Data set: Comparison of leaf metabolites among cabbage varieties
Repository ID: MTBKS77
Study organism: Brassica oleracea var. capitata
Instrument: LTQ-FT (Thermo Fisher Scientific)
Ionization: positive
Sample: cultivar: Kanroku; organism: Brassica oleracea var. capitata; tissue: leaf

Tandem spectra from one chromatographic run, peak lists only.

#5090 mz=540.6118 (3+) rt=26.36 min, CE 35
794.131: 100
232.086: 73
267.083: 54
452.876: 54
311.954: 43
344.083: 42
674.175: 33
736.778: 31
427.691: 24
222.402: 22
472.583: 19
421.333: 18
511.975: 15
194.114: 12
374.377: 11
497.488: 10
281.435: 10
339.047: 8

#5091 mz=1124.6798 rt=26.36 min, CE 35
1066.657: 100
1065.672: 91
1106.667: 24
1105.658: 21
995.621: 7
994.649: 6
1038.667: 5
1096.604: 5
1037.664: 3
1095.591: 3
864.565: 2
899.591: 2
863.515: 2
898.599: 2
1067.639: 1
948.517: 1
949.709: 1
1061.611: 1
1062.712: 1

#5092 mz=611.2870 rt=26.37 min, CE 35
449.247: 100
398.282: 95
397.381: 52
448.230: 46
578.272: 29
399.372: 27
450.222: 26
195.074: 15
437.186: 14
366.253: 12
579.347: 11
369.215: 10
436.193: 8
196.104: 8
236.132: 8
368.218: 7
237.200: 6
365.347: 5
593.264: 4
438.252: 4
367.263: 4
435.245: 4
370.246: 3
174.220: 3
349.296: 3
381.352: 3
592.392: 3
224.113: 2

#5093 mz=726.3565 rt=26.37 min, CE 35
627.402: 100
482.393: 71
628.448: 61
609.456: 59
564.225: 41
700.888: 39
681.202: 38
644.591: 37
591.500: 30
708.317: 28
563.348: 26
488.296: 22
315.224: 21
511.461: 21
447.148: 20
519.223: 20
699.468: 19
679.485: 16
580.292: 15
597.466: 15
709.784: 14
571.742: 14
320.665: 13
585.119: 13
643.441: 10
607.165: 9
307.036: 8
472.229: 8

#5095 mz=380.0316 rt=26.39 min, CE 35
311.924: 100

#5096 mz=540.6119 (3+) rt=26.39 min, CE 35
522.869: 100
405.107: 62
809.030: 52
453.183: 52
352.277: 49
420.293: 38
511.278: 30
433.161: 26
379.270: 24
291.337: 24
513.483: 21
472.059: 21
494.219: 17
460.544: 17
282.087: 17
478.885: 17
327.255: 14
737.906: 14
337.254: 14
428.437: 13
697.521: 12
300.029: 11
450.085: 11
464.685: 11
441.240: 11
485.190: 10
448.502: 10
442.967: 10

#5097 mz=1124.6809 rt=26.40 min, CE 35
1065.721: 100
1066.682: 92
1106.672: 24
1105.708: 24
994.600: 7
995.600: 7
1038.672: 4
1037.668: 4
1096.666: 4
1095.612: 4
863.520: 2
898.595: 1
1062.723: 1
864.473: 1
899.678: 1
948.679: 1
1061.612: 1
949.619: 1
1067.669: 1

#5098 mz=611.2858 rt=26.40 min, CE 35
449.247: 100
398.249: 94
448.236: 41
397.274: 39
450.274: 31
578.309: 29
399.245: 26
579.282: 14
195.110: 14
437.204: 13
366.256: 11
369.217: 10
196.120: 7
368.233: 6
365.274: 6
436.162: 6
236.159: 6
593.291: 4
237.223: 4
367.246: 4
438.243: 4
174.166: 3
435.252: 3
592.343: 3
337.210: 2
370.261: 2
577.243: 2
561.251: 2

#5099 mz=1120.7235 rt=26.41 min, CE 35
989.961: 100
1093.826: 83
878.532: 55
879.646: 52
1007.837: 45
890.044: 36
973.334: 24
1010.608: 19
731.224: 17
656.629: 15
778.221: 13
698.242: 13
651.450: 12
605.506: 12
342.220: 11
556.442: 10
865.865: 9
810.837: 9
958.364: 9
500.323: 8
765.155: 8
722.582: 7
443.320: 5
994.805: 5
664.641: 3

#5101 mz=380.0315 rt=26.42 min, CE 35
311.937: 100

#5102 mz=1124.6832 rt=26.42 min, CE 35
1066.651: 100
1065.653: 100
1106.662: 26
1105.662: 23
995.635: 7
994.656: 7
1038.625: 4
1037.654: 3
1095.678: 3
1096.686: 3
863.533: 2
864.500: 2
898.699: 2
1062.812: 2
899.689: 2
948.622: 1
1061.676: 1
1067.513: 1

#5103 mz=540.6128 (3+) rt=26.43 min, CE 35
522.219: 100
305.027: 57
812.364: 52
420.890: 43
523.046: 29
513.451: 25
469.285: 25
494.289: 23
438.644: 21
363.286: 20
449.405: 18
405.232: 17
496.892: 15
458.231: 15
499.452: 14
679.953: 12
184.073: 11
481.313: 10
482.275: 10
352.056: 9
227.266: 8
325.438: 8
442.881: 7
508.407: 5
413.407: 5

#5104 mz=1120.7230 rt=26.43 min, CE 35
1093.449: 100
1078.154: 72
734.334: 52
1101.700: 43
964.594: 24
1007.797: 21
433.521: 20
989.824: 19
811.945: 19
570.657: 18
561.409: 16
770.090: 15
921.835: 14
1010.349: 13
1070.511: 13
1023.787: 12
890.563: 12
1044.692: 11
808.159: 11
878.626: 8
750.555: 8
909.618: 8
914.513: 7
790.025: 7
973.946: 7
969.992: 7
721.245: 7
862.231: 6

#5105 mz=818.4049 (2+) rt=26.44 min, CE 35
786.631: 100
736.582: 80
680.055: 58
1164.584: 43
777.773: 32
778.593: 30
787.443: 22
1165.574: 21
666.069: 18
744.465: 18
1065.519: 17
800.828: 17
722.708: 14
801.622: 14
1221.586: 12
994.369: 11
737.526: 10
1066.534: 10
472.229: 10
1222.546: 9
1166.562: 9
1358.471: 7
809.539: 7
995.487: 6
571.263: 6
727.560: 6
745.249: 6
687.882: 5

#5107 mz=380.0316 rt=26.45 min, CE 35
311.905: 100

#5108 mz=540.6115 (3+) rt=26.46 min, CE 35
736.394: 100
489.346: 66
310.021: 46
870.414: 39
456.221: 30
481.453: 29
512.137: 29
504.313: 24
491.515: 22
324.723: 22
510.191: 21
422.993: 20
299.197: 20
287.348: 19
522.123: 17
679.966: 15
469.355: 15
523.287: 15
482.478: 13
443.214: 12
467.935: 12
358.364: 11
464.229: 11
422.206: 7
360.823: 7
513.322: 7
808.613: 7

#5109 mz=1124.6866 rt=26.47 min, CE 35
1066.646: 100
1065.674: 99
1106.675: 25
1105.683: 22
994.613: 8
995.612: 6
1096.706: 4
1037.669: 4
1095.614: 4
1038.693: 4
1067.636: 2
864.563: 2
863.477: 2
898.633: 1
899.584: 1
1061.737: 1

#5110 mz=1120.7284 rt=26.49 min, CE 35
994.776: 100
989.968: 71
1093.798: 68
1102.210: 40
1010.635: 39
651.509: 28
658.139: 28
766.880: 26
939.263: 22
877.795: 21
765.313: 20
678.312: 18
790.081: 15
835.327: 15
857.958: 14
1103.346: 14
890.149: 11
675.551: 10
796.380: 10
955.280: 10
1077.387: 10
1007.407: 8
516.448: 6
722.486: 5
962.746: 5

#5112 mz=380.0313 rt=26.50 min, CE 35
311.960: 100

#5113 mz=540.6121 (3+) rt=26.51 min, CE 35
523.091: 100
522.412: 59
457.460: 54
417.580: 53
467.171: 53
513.333: 41
471.889: 39
480.560: 36
304.310: 34
379.432: 33
525.247: 32
469.185: 28
232.156: 28
392.150: 25
593.987: 22
207.283: 21
450.630: 20
411.521: 17
499.501: 17
443.066: 15
491.630: 14
465.048: 13
475.323: 12
193.374: 11
386.335: 11
353.874: 9
394.240: 8
210.356: 7

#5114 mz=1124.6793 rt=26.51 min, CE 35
1066.639: 100
1065.616: 49
1106.672: 24
1105.663: 9
995.746: 7
1096.662: 4
1038.718: 4
994.724: 4
864.623: 3
1067.626: 2
1062.772: 2
1037.771: 2
1095.671: 2
899.624: 2
898.705: 1

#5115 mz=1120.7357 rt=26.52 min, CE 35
1093.682: 100
989.943: 91
879.474: 88
1008.005: 46
964.504: 46
1011.097: 44
1102.440: 40
1010.486: 38
657.996: 36
654.109: 36
1062.245: 32
966.796: 32
732.187: 30
478.012: 30
1023.629: 27
1025.858: 26
890.303: 26
958.237: 25
1070.256: 24
836.477: 24
928.655: 20
682.160: 20
721.414: 20
808.663: 17
767.160: 17
877.811: 16
946.735: 15
908.575: 15

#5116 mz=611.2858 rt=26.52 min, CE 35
398.269: 100
449.222: 96
448.243: 47
397.241: 44
578.269: 34
450.194: 17
399.335: 16
195.110: 14
437.168: 12
366.237: 12
369.262: 11
579.355: 9
196.134: 8
365.225: 6
436.154: 6
368.343: 6
236.129: 6
237.205: 5
593.283: 5
367.228: 4
592.332: 3
337.324: 3
438.248: 2
349.272: 2
435.197: 2
174.164: 2
414.319: 2
192.232: 2

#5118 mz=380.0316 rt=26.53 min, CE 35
311.967: 100

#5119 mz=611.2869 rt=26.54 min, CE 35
449.236: 100
398.271: 83
397.359: 50
448.248: 42
450.179: 27
578.269: 26
399.266: 25
195.117: 15
579.341: 12
437.178: 11
366.241: 11
369.258: 10
196.159: 7
436.217: 6
236.129: 6
365.262: 6
368.285: 6
593.319: 5
237.152: 4
438.281: 4
367.314: 4
592.317: 3
174.111: 3
435.200: 3
370.180: 3
337.204: 2
338.183: 2
349.269: 2

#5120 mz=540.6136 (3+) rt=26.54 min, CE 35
736.859: 100
736.153: 88
509.545: 61
522.710: 36
525.729: 29
498.177: 27
496.551: 24
526.339: 20
483.478: 18
424.949: 16
995.714: 12
305.694: 12
482.854: 11
691.430: 10
529.075: 10
330.189: 9
462.109: 9
680.062: 8
417.471: 8
251.471: 7
167.100: 7
727.413: 7
497.357: 7
360.061: 7
523.497: 7
1065.241: 6
508.552: 5
412.469: 5

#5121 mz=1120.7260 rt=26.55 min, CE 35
878.094: 100
1007.706: 96
990.154: 86
1093.723: 77
889.831: 45
879.020: 33
987.053: 31
651.147: 29
654.518: 22
836.836: 21
824.997: 19
948.447: 16
796.373: 16
879.680: 15
639.240: 14
567.337: 14
1034.748: 14
665.469: 14
958.408: 13
811.055: 13
964.794: 13
995.011: 12
973.260: 11
1062.529: 10
556.522: 9
442.075: 9
1065.533: 9
1035.442: 9

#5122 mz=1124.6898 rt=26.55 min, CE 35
1065.691: 100
1066.649: 83
1105.686: 23
1106.672: 20
994.614: 7
995.615: 6
1095.701: 4
1037.624: 3
1096.660: 3
1038.665: 3
898.586: 2
863.514: 2
864.635: 2
948.637: 1
1061.735: 1
1062.838: 1
899.659: 1

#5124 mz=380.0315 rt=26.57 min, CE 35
311.905: 100

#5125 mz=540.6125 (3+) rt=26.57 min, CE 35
209.305: 100
718.303: 97
483.553: 85
390.741: 74
522.184: 74
405.670: 68
535.906: 65
466.408: 51
301.791: 49
310.154: 40
809.162: 39
369.344: 38
659.009: 35
379.089: 35
736.295: 34
285.184: 34
324.197: 29
453.254: 28
353.506: 27
437.323: 23
402.274: 21
352.446: 20
419.305: 19
444.904: 19
445.929: 18
523.266: 17
303.167: 14
250.023: 13

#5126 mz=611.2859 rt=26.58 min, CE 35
398.280: 100
449.281: 95
397.276: 44
448.256: 42
578.311: 30
399.285: 18
450.254: 16
195.084: 15
366.238: 12
437.240: 12
579.352: 10
369.250: 9
196.177: 7
436.244: 7
368.255: 7
593.234: 6
236.285: 6
365.272: 6
237.274: 4
592.188: 3
367.220: 3
435.241: 3
438.305: 2
337.228: 2
349.254: 2
224.190: 2
414.316: 2
192.146: 2

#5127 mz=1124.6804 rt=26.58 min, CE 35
1066.669: 100
1065.678: 85
1106.667: 25
1105.690: 19
994.641: 7
995.569: 6
1096.662: 4
1038.641: 4
1037.681: 3
1095.634: 3
864.629: 2
863.476: 2
1062.924: 2
881.535: 1
1067.468: 1
899.653: 1
948.545: 1
767.425: 1
898.462: 1
882.488: 1

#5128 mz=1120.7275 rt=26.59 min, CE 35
1105.156: 100
1093.497: 92
990.065: 90
863.600: 82
803.927: 73
1078.029: 48
878.070: 39
964.537: 37
722.165: 30
879.320: 29
540.489: 28
890.808: 23
669.147: 22
1007.704: 20
920.615: 19
467.354: 19
958.339: 17
795.234: 17
940.378: 16
883.368: 15
561.467: 15
948.694: 14
678.167: 14
608.446: 12
729.471: 11
869.086: 10
563.899: 10
896.530: 9

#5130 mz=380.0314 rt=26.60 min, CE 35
311.909: 100

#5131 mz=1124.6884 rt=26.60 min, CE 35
1066.653: 100
1065.638: 85
1106.637: 26
1105.653: 18
995.635: 6
994.627: 6
1038.783: 4
1096.632: 3
1095.602: 3
1037.715: 2
863.423: 2
864.575: 2
898.635: 2
899.549: 2
1062.733: 2
1067.541: 1
949.684: 1
948.636: 1

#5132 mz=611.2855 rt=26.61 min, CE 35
449.215: 100
398.270: 96
397.219: 43
448.234: 41
578.261: 32
450.222: 21
399.363: 19
195.103: 15
437.206: 12
366.218: 11
579.294: 10
369.292: 9
436.286: 7
196.092: 7
236.170: 6
368.345: 6
365.226: 6
435.323: 5
593.230: 5
237.171: 4
367.356: 4
337.306: 3
224.103: 3
592.289: 2
174.087: 2
370.319: 2
438.256: 2
354.245: 2

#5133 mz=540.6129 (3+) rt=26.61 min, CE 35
736.476: 100
525.731: 12
509.607: 6
456.165: 4
679.783: 4
491.262: 4
524.667: 4
523.150: 4
737.316: 3
474.453: 3
680.464: 3
618.021: 2
1066.558: 2
451.342: 2
379.127: 2
440.214: 2
582.805: 2
483.411: 2
464.717: 1
1178.761: 1
919.122: 1

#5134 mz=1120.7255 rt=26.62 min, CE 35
989.874: 100
958.410: 64
1077.716: 63
1102.629: 48
1010.671: 41
1093.469: 39
1033.261: 32
778.145: 27
798.712: 27
964.545: 26
796.413: 25
1063.712: 23
666.005: 21
1049.630: 21
728.909: 21
1094.116: 20
1007.662: 20
1092.455: 19
785.708: 19
1076.900: 18
890.122: 17
493.386: 16
782.969: 16
752.326: 16
722.268: 14
991.145: 13
879.411: 10
795.408: 8

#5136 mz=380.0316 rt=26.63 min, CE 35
311.925: 100

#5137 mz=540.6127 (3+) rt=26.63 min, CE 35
497.324: 100
522.338: 89
520.831: 88
679.423: 71
309.982: 70
523.268: 43
586.602: 41
809.060: 39
509.579: 38
736.235: 37
512.507: 24
409.007: 23
585.630: 22
386.597: 20
484.976: 19
291.170: 18
582.895: 18
243.212: 16
411.319: 14
324.315: 13
940.622: 9
456.032: 8

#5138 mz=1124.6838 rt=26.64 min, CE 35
1066.618: 100
1065.623: 57
1106.635: 25
1105.664: 15
995.599: 8
994.514: 4
1096.715: 4
1037.609: 3
1038.666: 3
863.707: 2
898.685: 2
1062.850: 1
1067.658: 1
1095.616: 1
864.626: 1

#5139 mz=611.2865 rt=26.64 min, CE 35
449.204: 100
398.210: 95
397.226: 44
448.208: 40
450.242: 36
399.247: 31
578.238: 29
195.052: 17
366.239: 15
579.388: 13
437.151: 11
369.137: 8
436.222: 7
196.160: 7
368.148: 6
236.179: 6
593.301: 6
365.277: 5
438.236: 4
237.253: 4
367.183: 4
435.303: 3
337.168: 3
370.176: 2
224.082: 2
561.326: 2
592.317: 2
175.188: 2

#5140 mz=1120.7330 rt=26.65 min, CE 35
990.128: 100
992.389: 41
810.418: 40
958.549: 38
1007.352: 32
1010.314: 31
868.892: 30
796.658: 25
836.437: 25
912.631: 19
798.427: 18
734.411: 18
1077.778: 17
1063.677: 17
863.322: 14
994.754: 14
675.022: 14
546.139: 13
879.541: 12
1093.541: 11
1008.137: 10
964.458: 9
738.400: 8
1094.229: 8
811.227: 7
1017.684: 7
607.504: 7
537.384: 7

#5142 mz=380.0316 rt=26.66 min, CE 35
311.958: 100

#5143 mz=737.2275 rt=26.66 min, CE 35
369.074: 100
207.190: 83
351.118: 38
574.970: 38
385.017: 32
565.153: 25
421.071: 19
583.045: 19
718.540: 18
355.238: 15
701.060: 14
547.135: 12
403.127: 10
367.400: 10
315.087: 9
225.032: 9
277.058: 8
539.116: 8
574.229: 7
297.111: 7
495.122: 6
439.170: 6
557.028: 6
665.227: 6
332.944: 6
639.267: 6
509.318: 5
371.112: 5

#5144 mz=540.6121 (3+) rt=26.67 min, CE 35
339.156: 100
482.614: 64
453.420: 62
200.101: 58
497.919: 57
344.380: 57
440.511: 52
391.091: 50
251.217: 48
308.029: 41
357.445: 37
309.123: 34
439.426: 34
408.238: 34
493.869: 34
518.769: 31
524.293: 25
377.145: 22
310.217: 22
680.287: 21
335.177: 20
340.881: 20
505.616: 19
367.955: 18
441.263: 16
522.301: 15
512.165: 14
197.036: 13

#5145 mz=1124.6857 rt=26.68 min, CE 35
1066.650: 100
1065.709: 89
1106.630: 27
1105.663: 19
994.651: 7
995.707: 7
1096.691: 4
1038.683: 4
1037.681: 3
1095.587: 3
863.514: 2
864.551: 2
898.466: 1
949.605: 1
1061.706: 1
899.650: 1
1062.839: 1
767.540: 1
881.724: 1
948.711: 1

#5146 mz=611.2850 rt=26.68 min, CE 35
398.244: 100
449.282: 88
448.349: 49
397.271: 44
450.311: 33
578.224: 28
399.278: 26
579.288: 13
437.236: 12
195.123: 12
366.186: 11
369.245: 10
436.266: 9
196.090: 8
365.258: 6
236.257: 5
367.234: 5
368.242: 5
593.246: 5
237.280: 4
370.268: 3
224.145: 3
438.290: 3
592.188: 3
381.226: 3
192.170: 2
435.354: 2
193.221: 2

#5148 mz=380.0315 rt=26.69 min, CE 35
311.900: 100

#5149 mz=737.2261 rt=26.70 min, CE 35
369.230: 100
207.185: 71
351.034: 42
402.934: 34
385.143: 26
575.094: 26
582.968: 25
565.144: 25
421.056: 25
700.771: 17
547.171: 17
315.183: 13
719.049: 13
332.869: 11
683.285: 11
355.198: 10
439.171: 10
680.132: 9
574.293: 8
277.210: 8
528.804: 8
367.126: 8
516.907: 7
556.930: 6
349.259: 6
722.963: 6
493.185: 5
213.032: 5

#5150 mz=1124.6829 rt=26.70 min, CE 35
1066.660: 100
1065.698: 90
1106.730: 28
1105.641: 19
995.683: 7
994.667: 5
1095.626: 4
1096.770: 4
1038.669: 4
1037.696: 3
863.417: 2
864.530: 2
898.621: 2
1062.003: 1
1062.806: 1
881.469: 1
1067.611: 1
